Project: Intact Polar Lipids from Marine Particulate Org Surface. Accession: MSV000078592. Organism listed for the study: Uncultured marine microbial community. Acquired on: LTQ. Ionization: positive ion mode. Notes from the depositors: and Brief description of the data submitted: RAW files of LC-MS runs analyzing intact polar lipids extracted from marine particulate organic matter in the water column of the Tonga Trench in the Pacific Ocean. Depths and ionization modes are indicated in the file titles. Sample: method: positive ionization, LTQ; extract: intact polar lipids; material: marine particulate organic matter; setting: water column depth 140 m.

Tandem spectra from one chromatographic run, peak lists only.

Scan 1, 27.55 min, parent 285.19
strong (>30%): 229.121 211.154 123.100 109.076 95.015
medium (5-30%): 230.197 151.038 137.101 111.047 103.094 97.105 85.004 83.069 81.041

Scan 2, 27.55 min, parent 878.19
strong (>30%): 537.297 519.426 309.206 285.183
medium (5-30%): 698.940 681.422 536.550 311.334 283.209
weak (<5%): 698.153 663.380 535.353 517.397 447.301

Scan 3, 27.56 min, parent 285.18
strong (>30%): 229.133 211.089 123.051 109.011 94.999
medium (5-30%): 193.032 137.074 111.027 103.010 97.015 89.064 85.044 81.006 79.087

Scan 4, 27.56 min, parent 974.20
strong (>30%): 633.494 331.232
medium (5-30%): 795.148 777.434 615.380 541.375 493.333 361.298 359.241
weak (<5%): 759.531 523.417 357.266 285.176 267.237

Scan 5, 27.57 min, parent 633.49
strong (>30%): 615.454 559.463 541.454 523.434 359.168 285.235 267.291 265.123
medium (5-30%): 471.419 361.347 357.104 257.255 239.102 215.212

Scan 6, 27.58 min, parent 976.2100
strong (>30%): 777.368 634.373 633.372 359.184 331.185
medium (5-30%): 795.276 794.391 778.354 616.503 615.399 541.375 493.279 360.211 332.232

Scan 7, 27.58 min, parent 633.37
strong (>30%): 616.407 615.483 541.432 523.425 359.274 349.248 333.155 331.237 285.230 283.221 268.909 267.212 265.179 257.052

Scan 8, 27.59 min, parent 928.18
strong (>30%): 586.427 585.437 311.248
medium (5-30%): 747.323 746.620 732.375 729.426 587.398 569.462 568.412 567.398 337.229 312.315 309.265

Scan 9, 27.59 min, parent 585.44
strong (>30%): 568.498 567.423 493.372 311.241
medium (5-30%): 511.479 494.405 475.469 395.315 336.935 331.264 312.295 309.229 257.096 239.197

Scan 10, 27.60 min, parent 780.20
strong (>30%): 535.180 519.377 511.202 285.196
medium (5-30%): 745.369 437.077 309.278
weak (<5%): 763.450 762.751 537.357 517.414 509.189 303.102 235.188

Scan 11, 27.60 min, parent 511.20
strong (>30%): 285.256 229.184 211.144
medium (5-30%): 493.265 475.188 369.291 327.200 264.984 191.047
weak (<5%): 437.192 283.034 247.192 208.829 182.927

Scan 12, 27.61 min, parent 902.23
strong (>30%): 561.403 285.169
medium (5-30%): 721.148 705.378 703.395 560.526 559.380 543.487 541.393 333.265 313.278 286.202
weak (<5%): 704.481 331.192
